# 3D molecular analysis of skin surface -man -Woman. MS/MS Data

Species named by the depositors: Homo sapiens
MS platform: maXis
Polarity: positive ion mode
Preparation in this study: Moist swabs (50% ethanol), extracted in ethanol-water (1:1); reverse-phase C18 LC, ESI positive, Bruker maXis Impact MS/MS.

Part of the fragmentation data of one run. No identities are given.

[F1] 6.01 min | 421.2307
ProductMz|Relative
341.267|10000
342.270|1415
343.273|242

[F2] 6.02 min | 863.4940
ProductMz|Relative
296.293|319
309.711|115
385.293|10000
385.440|101
386.297|2108
387.296|549
399.353|131
400.363|105
443.207|302
443.291|103
444.202|129
465.251|3608
465.320|123
466.250|676
467.250|250

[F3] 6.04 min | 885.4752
ProductMz|Relative
123.015|442
211.111|561
341.264|2815
342.263|460
367.291|552
385.294|4636
386.294|1260
387.276|506
388.305|533
389.307|396
421.222|396
429.314|451
443.210|681
444.207|396
465.249|892
467.269|405
486.569|460
487.231|10000
488.235|2429
489.235|1665
490.226|405
723.431|405
805.508|4324
805.682|414
805.755|432
806.508|883
807.503|690
808.533|396

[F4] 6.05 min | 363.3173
ProductMz|Relative
107.065|902
107.081|635
122.954|923
127.150|841
133.084|6578
134.090|1004
134.896|677
151.095|1229
152.105|717
169.199|881
177.111|2440
179.790|677
195.123|10000
196.124|2234
213.226|2869
232.076|1046
242.072|717
257.247|2993
257.270|1804
276.249|615
284.042|492
301.273|697
307.199|697
308.228|1229
313.748|963
319.273|881
320.281|841
327.197|656

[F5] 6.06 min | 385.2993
ProductMz|Relative
133.083|7721
216.028|7371
267.227|6494
303.035|9124
353.999|7546
369.309|10000
381.246|2982

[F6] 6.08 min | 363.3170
ProductMz|Relative
99.114|703
107.069|1309
108.071|661
111.113|579
125.130|399
133.085|4683
133.113|634
134.083|592
136.095|634
151.093|1515
168.137|551
169.181|523
169.204|413
177.109|1859
178.113|386
195.119|10000
196.129|840
199.879|606
213.218|620
213.778|331
214.230|620
257.248|2369
258.253|1198
275.254|648
319.276|523
319.309|661
360.203|386
363.312|7109

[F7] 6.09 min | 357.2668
ProductMz|Relative
107.071|5933
120.956|3187
128.060|4505
187.020|4284
231.213|4617
240.129|3516
267.268|3187
290.710|1978
296.290|4067
296.314|4176
297.298|4284
317.173|10000
317.211|5166
339.168|3847
340.239|4725
343.063|2966
354.763|3516
355.131|6265
355.356|4284

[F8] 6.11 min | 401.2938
ProductMz|Relative
133.083|589
151.094|2457
152.095|359
221.979|489
258.247|489
296.294|10000
297.044|172
297.140|230
297.293|3162
298.294|1107
299.154|546
299.316|762
319.285|2585
319.878|417
320.170|215
320.287|1825
321.285|402
322.292|603
340.164|546
341.161|489
355.007|460
371.198|790
388.322|489
397.345|632
397.933|201
398.810|172
399.179|1796
399.358|2729

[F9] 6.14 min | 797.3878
ProductMz|Relative
142.933|1510
189.036|1547
207.048|1849
215.052|1396
225.147|1434
233.065|2189
287.185|3132
289.192|1736
308.857|1434
313.200|2869
331.219|3284
339.164|1736
341.347|2151
349.234|1887
357.221|1698
375.247|4150
376.239|1434
385.297|1547
401.264|4341
419.280|2075
443.232|1812
481.222|1660
482.223|1774
487.228|7925
487.274|3396
488.229|2793
489.250|2037
797.377|10000

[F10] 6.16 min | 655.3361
ProductMz|Relative
134.088|3018
142.937|3880
196.238|1380
223.113|3794
241.116|4139
262.881|2588
296.297|3018
339.160|10000
340.161|2674
341.148|3535
385.300|3104
429.317|7069
430.324|1897
435.391|6037
465.248|2759
468.098|3794
555.317|2759
650.165|1811

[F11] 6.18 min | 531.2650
ProductMz|Relative
126.946|3706
142.937|3078
214.146|3635
239.082|2797
243.188|3007
253.159|3078
304.765|3706
314.852|2167
319.220|2938
319.252|1609
320.223|3147
339.172|2307
341.275|2727
363.261|3078
380.652|1957
384.271|2797
385.293|2237
386.360|3078
411.312|3567
427.292|3007
429.297|2377
451.303|2307
451.383|2377
487.234|10000
488.238|5246
489.239|2938
529.223|2027
529.260|1539

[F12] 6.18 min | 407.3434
ProductMz|Relative
113.130|3813
130.009|5566
133.081|10000
169.188|4434
227.101|515
239.148|5156
240.150|4124
258.246|4124
301.274|1443
302.270|825
326.765|515
333.137|6084
336.078|1753
339.155|4226
344.185|4741
383.191|3813

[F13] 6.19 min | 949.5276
ProductMz|Relative
142.939|1088
181.966|955
317.179|928
321.207|1035
339.154|928
340.165|1247
340.892|1326
341.160|1406
357.231|1326
374.215|928
383.292|1061
385.299|1379
401.246|1008
429.325|2520
443.190|1141
452.305|1061
487.230|4934
488.232|1353
489.237|1247
503.213|981
504.217|1114
531.249|1194
655.324|10000
656.322|3555
657.318|1379
658.308|1008
919.373|1326
947.479|981

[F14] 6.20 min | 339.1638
ProductMz|Relative
142.938|963
204.958|361
258.055|287
296.294|2417
296.924|204
297.312|518
299.095|185
323.264|324
335.783|269
337.207|305
339.159|10000

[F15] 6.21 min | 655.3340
ProductMz|Relative
142.939|1682
144.949|1345
272.932|734
327.100|1499
339.157|1223
340.162|642
341.161|275
342.353|948
386.308|1652
423.275|1406
429.322|2294
430.336|1162
431.336|1713
433.123|551
487.237|1284
488.243|1284
509.319|703
593.390|948
630.089|520
646.381|673
655.326|10000

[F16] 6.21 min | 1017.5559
ProductMz|Relative
214.863|668
228.973|248
229.124|275
252.077|296
294.826|269
339.157|241
385.292|537
411.317|262
425.381|248
428.325|289
429.319|10000
429.388|392
429.425|310
429.495|269
430.321|3472
431.326|530
432.331|475
447.187|282
531.256|1447
532.259|372
532.336|241
681.312|517
908.462|317
932.646|262
937.582|771
938.586|517
939.557|255
940.615|310

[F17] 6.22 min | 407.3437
ProductMz|Relative
133.085|6499
148.025|4248
169.188|5124
195.122|4123
200.138|750
214.224|5124
239.150|10000
301.271|5249
333.156|5124
339.158|9372
340.173|6126
351.156|3874
352.163|7376
363.735|4499
367.128|4123
367.239|5747
369.159|3001
392.166|3498
405.185|4624
405.258|3874

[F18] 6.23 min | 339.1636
ProductMz|Relative
139.015|2419
142.936|7396
144.052|639
153.088|1780
159.177|2055
199.216|1323
213.165|1141
222.997|730
295.948|1278
296.296|10000
297.297|1323
335.743|1005
336.027|1187
336.998|776
337.154|2146
337.197|4062

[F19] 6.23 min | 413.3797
ProductMz|Relative
99.116|809
109.105|755
136.922|768
137.135|606
138.141|728
164.159|741
172.941|606
190.956|606
306.035|404
310.312|10000
311.311|1510
312.325|472
333.054|660
333.142|2817
334.130|458
351.149|809
352.163|1105
367.906|445
369.163|2830
370.158|512
371.200|458
372.159|539
378.179|445
387.166|391
388.177|404
392.166|620
411.304|458
413.376|3975

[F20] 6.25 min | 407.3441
ProductMz|Relative
113.134|2986
125.092|2500
133.083|2986
134.086|3611
169.196|5488
174.044|3542
178.111|2917
213.225|3333
239.152|3958
240.144|2361
241.154|2847
257.248|2986
258.253|2291
301.281|2568
311.257|3193
319.284|2639
327.183|1666
339.146|2917
340.180|2291
341.867|972
347.997|2291
351.152|2639
363.309|1945
392.166|1736
393.184|2430
405.165|2084
405.350|3542
407.339|10000

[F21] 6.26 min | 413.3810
ProductMz|Relative
136.916|2874
138.926|1851
170.103|1536
228.113|1378
243.073|1812
253.178|1890
290.849|1812
310.308|10000
311.315|3267
312.317|1812
333.141|3464
334.144|1456
351.154|2913
352.138|1339
352.166|1732
369.155|1339
370.188|1812
371.161|4409
374.170|3071
380.826|1851
386.324|2559
387.187|1693
387.233|1417
388.052|1417
392.183|1614
393.193|1969
405.205|1969
413.378|2401

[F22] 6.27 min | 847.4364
ProductMz|Relative
142.935|925
221.077|847
233.074|770
273.185|801
296.293|2927
317.935|786
341.355|1510
341.396|539
342.359|940
407.275|555
411.310|1479
424.344|817
429.321|1617
445.214|678
474.015|616
499.305|601
525.267|678
531.065|647
531.106|709
531.257|10000
531.423|678
532.257|4207
533.262|1248
655.310|632
677.971|770
768.472|555
817.233|555
845.404|555

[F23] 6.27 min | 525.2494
ProductMz|Relative
127.009|1216
133.104|693
145.019|895
147.024|760
163.023|726
187.025|878
189.045|743
197.053|726
221.123|726
223.137|743
225.152|3293
233.065|811
243.163|1689
259.162|811
261.168|743
269.176|659
287.198|1149
305.200|709
314.208|861
323.211|861
350.232|1047
375.248|794
419.268|963
445.294|1418
446.304|1351
509.211|676
523.303|693
525.242|10000

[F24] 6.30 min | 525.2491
ProductMz|Relative
100.994|682
103.041|466
145.014|682
163.021|591
189.047|478
196.066|648
207.051|523
223.137|2468
225.112|466
225.154|1490
233.068|558
241.145|478
241.176|1172
242.147|466
243.165|1649
243.222|523
245.147|512
261.173|682
270.171|478
287.189|922
310.069|569
314.199|466
331.221|1138
332.221|512
349.213|478
375.244|569
445.290|1912
525.241|10000

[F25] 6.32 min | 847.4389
ProductMz|Relative
142.939|717
175.059|369
234.968|348
239.086|362
277.093|355
296.219|341
341.357|501
359.241|369
363.248|362
411.248|460
411.310|898
427.306|501
429.314|954
430.320|487
451.303|613
452.302|474
487.004|411
525.228|453
525.258|460
531.257|10000
532.262|3105
533.256|752
536.287|369
593.279|341
689.830|383
768.467|446
841.416|550
842.426|432

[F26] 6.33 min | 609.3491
ProductMz|Relative
142.937|1423
144.992|981
158.899|615
168.106|981
205.012|846
233.074|942
251.112|923
269.142|789
287.142|865
333.170|673
335.120|731
339.158|10000
339.212|692
340.163|3115
341.150|673
358.167|635
373.197|1058
427.300|615
461.339|981
481.199|750
488.239|673
529.247|750
531.253|712
532.230|789
559.084|615
562.538|750
607.211|827
607.405|1212

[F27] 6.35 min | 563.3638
ProductMz|Relative
200.884|1394
287.285|205
293.172|10000
293.209|1311
293.809|901
294.174|1803
295.185|1803
295.270|615
331.204|1394
339.153|1681
341.863|1271
411.300|1107
452.326|2131
478.296|1229
482.369|1066
509.238|1598
512.269|1394
520.307|1885
525.230|1147
531.147|1434
531.256|2952
532.253|1311
533.254|1066
534.238|1271

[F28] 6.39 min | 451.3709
ProductMz|Relative
127.148|1318
133.086|3545
134.088|1456
169.193|3735
175.096|989
177.110|2610
178.116|1263
195.121|1813
213.225|1181
221.138|2170
239.145|687
257.250|1044
265.167|1511
268.146|1181
283.176|9531
283.217|1428
284.175|1292
284.206|1401
285.794|824
301.276|961
363.315|1236
373.184|1016
407.336|2830
409.329|961
410.199|742
447.233|1099
447.995|906
451.364|10000

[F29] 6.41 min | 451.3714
ProductMz|Relative
89.060|3006
97.098|2295
113.136|2950
133.087|5901
133.106|2405
135.092|2186
151.095|2842
169.197|2460
177.108|7540
195.123|5410
213.222|6938
213.244|2405
222.145|2787
239.155|2022
257.243|5137
265.165|3279
283.176|10000
284.179|2405
301.281|2076
351.133|2514
363.181|2349
363.303|2514
363.333|5137
391.193|2295
407.321|4373
408.357|2241
425.139|2349
433.351|2460

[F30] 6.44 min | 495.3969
ProductMz|Relative
133.085|7798
135.111|2205
169.197|2634
175.099|1613
178.113|1613
179.142|1666
195.128|2419
213.218|10000
214.224|2097
221.139|5859
222.017|2634
223.972|2366
239.143|2258
257.243|2742
258.253|4409
275.122|2312
279.150|2688
301.270|3333
327.204|4785
345.297|2527
385.152|1882
402.167|2258
430.316|2366
437.195|1720
451.163|2043
451.349|2205
452.373|1666
460.001|3279

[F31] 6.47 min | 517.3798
ProductMz|Relative
134.997|1140
151.039|907
214.116|654
225.031|970
226.104|907
246.145|717
287.165|443
358.137|675
400.166|1097
407.218|1013
409.192|1034
410.199|359
417.741|232
451.193|675
474.114|1160
477.269|654
513.355|675
514.424|759
515.083|422
515.341|928
515.566|274
515.738|359
515.778|1055
517.374|10000

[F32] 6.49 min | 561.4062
ProductMz|Relative
221.138|4677
221.158|2208
286.899|5846
347.704|5585
407.275|4935
421.234|4415
449.368|10000
452.978|4158
459.349|5715
512.325|4546
512.824|6496
516.357|4158
539.115|7015
546.090|6496
552.362|6235
559.328|5715

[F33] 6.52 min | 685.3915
ProductMz|Relative
193.015|336
213.215|412
243.113|359
308.172|412
309.189|435
324.342|328
361.257|336
449.366|351
450.386|359
505.298|359
565.311|397
579.301|420
583.441|717
585.445|511
596.379|305
603.484|443
605.421|10000
605.491|359
605.531|336
605.588|328
606.426|2639
607.430|1892
608.426|641
644.409|587
651.368|404
651.839|320
652.841|412
683.433|511

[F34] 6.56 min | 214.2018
ProductMz|Relative
114.093|1076
114.923|852
125.988|1436
128.099|471
142.122|1614
156.067|807
168.142|942
170.152|403
177.164|650
179.068|605
187.110|1323
210.185|1345
214.198|10000

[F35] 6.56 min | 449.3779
ProductMz|Relative
115.966|4287
126.057|3777
127.882|1633
147.024|5203
195.050|4287
198.220|4081
221.135|2857
252.861|2654
257.138|4591
271.212|2755
312.174|3061
324.324|3672
329.227|4490
331.219|2551
346.311|4693
347.237|3878
348.195|3061
348.210|3878
349.238|2959
361.193|3777
370.257|3980
371.257|4081
383.189|10000
391.367|2041
402.265|5000
411.159|4081
411.348|1428
422.219|4388

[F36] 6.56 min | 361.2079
ProductMz|Relative
106.122|712
175.099|562
231.815|524
265.241|674
279.333|543
281.244|10000
281.341|412
281.939|487
282.093|337
282.250|2153
331.378|412
342.220|543
344.236|169
349.919|562

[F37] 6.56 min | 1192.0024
ProductMz|Relative
323.686|931
324.326|10000
325.330|3699
325.364|1315
326.331|1453
383.190|3589
387.217|1425
427.384|850
428.397|931
443.181|1096
454.211|904
457.227|685
495.245|1205
501.263|767
642.436|657
751.418|630
797.382|795
849.570|876
853.774|5176
854.763|4028
855.774|2083
855.834|1014
856.777|904
858.801|1014
869.644|740
1031.319|630
1104.592|1096
1189.599|767

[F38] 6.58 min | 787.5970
ProductMz|Relative
110.105|358
126.050|459
133.083|395
233.065|404
324.325|1708
326.330|377
331.183|358
346.308|533
391.365|2010
391.402|588
392.370|863
393.372|441
428.378|413
433.993|349
445.207|386
449.371|10000
450.375|3242
451.377|1010
452.402|377
606.495|395
607.396|468
688.521|340
692.361|340
693.475|1157
693.534|367
695.511|367
705.406|340
784.488|432

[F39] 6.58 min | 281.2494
ProductMz|Relative
139.045|2954
149.019|4092
197.095|4773
212.182|6934
221.191|4431
223.116|4546
281.246|10000

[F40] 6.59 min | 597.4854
ProductMz|Relative
113.134|2632
127.144|2062
142.162|1930
144.076|1754
155.178|2808
156.189|2018
171.065|2280
188.104|4736
197.223|2106
198.234|2018
199.120|2150
259.259|1974
265.170|2018
276.149|1842
324.224|1886
339.219|2150
345.744|1710
383.179|2150
383.214|1930
385.281|2150
399.283|2150
449.411|1798
466.339|2150
517.370|10000
519.370|1842
523.261|2018
575.347|2412
595.388|5791

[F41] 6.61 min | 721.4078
ProductMz|Relative
122.092|312
134.090|305
142.940|597
233.168|319
297.212|333
303.220|347
304.220|278
324.329|514
333.235|305
382.307|305
383.184|10000
383.241|361
383.896|368
384.187|2186
385.180|1554
424.210|326
427.393|319
531.257|285
541.342|291
542.358|326
561.496|305
673.950|472
716.691|305
717.448|368
717.951|721
718.455|493
718.508|333
718.953|611

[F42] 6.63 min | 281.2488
ProductMz|Relative
127.085|6075
223.196|6964
237.941|7320
243.166|6075
250.128|7858
259.171|10000
261.183|2144
279.086|5000

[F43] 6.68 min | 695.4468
ProductMz|Relative
95.925|935
146.089|1098
281.245|10000
282.246|854
322.277|935
331.186|894
349.193|914
354.287|833
361.204|4188
362.200|2500
383.173|976
442.285|1057
484.884|996
519.334|1647
519.853|976
527.311|976
539.506|854
574.361|1342
619.456|1118
620.457|1890
651.433|956
658.839|854
663.940|854
683.889|996
692.960|4756
693.013|1342
693.463|2500
693.628|854

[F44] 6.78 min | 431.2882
ProductMz|Relative
113.130|4361
133.085|4444
151.098|5216
155.141|4018
177.113|3933
197.235|3847
199.120|3847
234.150|4530
243.152|4275
261.145|4275
267.199|5556
269.314|4275
286.158|3847
324.328|6842
330.187|4190
340.211|5813
359.041|4530
378.275|5216
393.134|4701
411.147|6327
411.300|4018
418.241|4530
420.793|4361
428.390|4018
428.420|3847
428.427|4361
429.320|10000
429.398|8291

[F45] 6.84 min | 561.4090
ProductMz|Relative
144.072|4014
145.009|3851
155.103|5081
177.109|8439
183.213|3605
188.074|3687
202.073|3359
203.059|3359
219.123|4589
221.139|4669
222.144|4343
227.104|3359
243.116|3770
298.162|3851
305.230|4835
323.235|4343
339.105|3770
345.244|5899
397.305|3359
419.214|3359
461.273|3933
462.283|4589
462.402|3441
472.274|4097
541.416|3687
552.362|10000
558.335|4097
558.843|5246

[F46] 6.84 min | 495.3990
ProductMz|Relative
111.115|2744
117.094|3040
133.084|10000
135.083|2157
138.127|2157
155.100|2402
166.089|2646
169.194|8481
177.109|2598
181.043|2744
188.097|2646
195.131|2549
213.219|2303
221.137|2354
254.144|2695
257.246|5981
301.277|3284
327.200|7988
328.205|2303
365.208|2598
374.241|2402
392.219|2646
417.362|2991
427.207|5640
428.218|4070
451.391|2646
471.971|2942
486.849|2844

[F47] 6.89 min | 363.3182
ProductMz|Relative
89.054|657
102.889|579
107.070|642
113.129|595
127.150|908
128.148|657
133.084|3459
134.090|1377
151.095|3239
152.102|814
169.198|892
174.068|751
177.112|2254
195.123|10000
196.122|2223
201.163|830
213.223|1346
214.225|689
257.248|2990
258.251|1879
259.709|704
274.168|970
275.250|673
297.238|673
303.110|657
306.309|689
309.084|673
319.282|1236

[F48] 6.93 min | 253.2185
ProductMz|Relative
211.119|10000
213.078|5579
219.138|8653
237.147|8079
237.233|6733
251.265|2115

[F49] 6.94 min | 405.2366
ProductMz|Relative
132.095|187
133.094|159
163.023|220
199.097|175
209.005|159
233.068|138
239.146|138
282.250|171
294.071|175
303.117|106
307.669|204
321.766|191
322.924|126
325.125|163
325.216|175
325.273|10000
326.220|118
326.277|2817
326.698|118
327.275|358
328.160|159
344.276|138
347.129|155
363.307|212
386.230|171
398.281|228
403.198|232
403.240|155

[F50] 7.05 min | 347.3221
ProductMz|Relative
123.077|1730
125.138|1838
127.150|1946
130.058|2649
133.085|8486
151.096|10000
152.096|2542
197.229|1838
265.857|2542
285.828|649
296.783|2649
345.277|1946

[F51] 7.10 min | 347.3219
ProductMz|Relative
89.054|2280
113.131|2642
133.084|7046
151.096|10000
152.099|2954
155.178|1243
194.114|570
216.147|674
258.099|2798
282.801|933
303.734|2177
345.070|1969
345.181|2124
347.323|3057
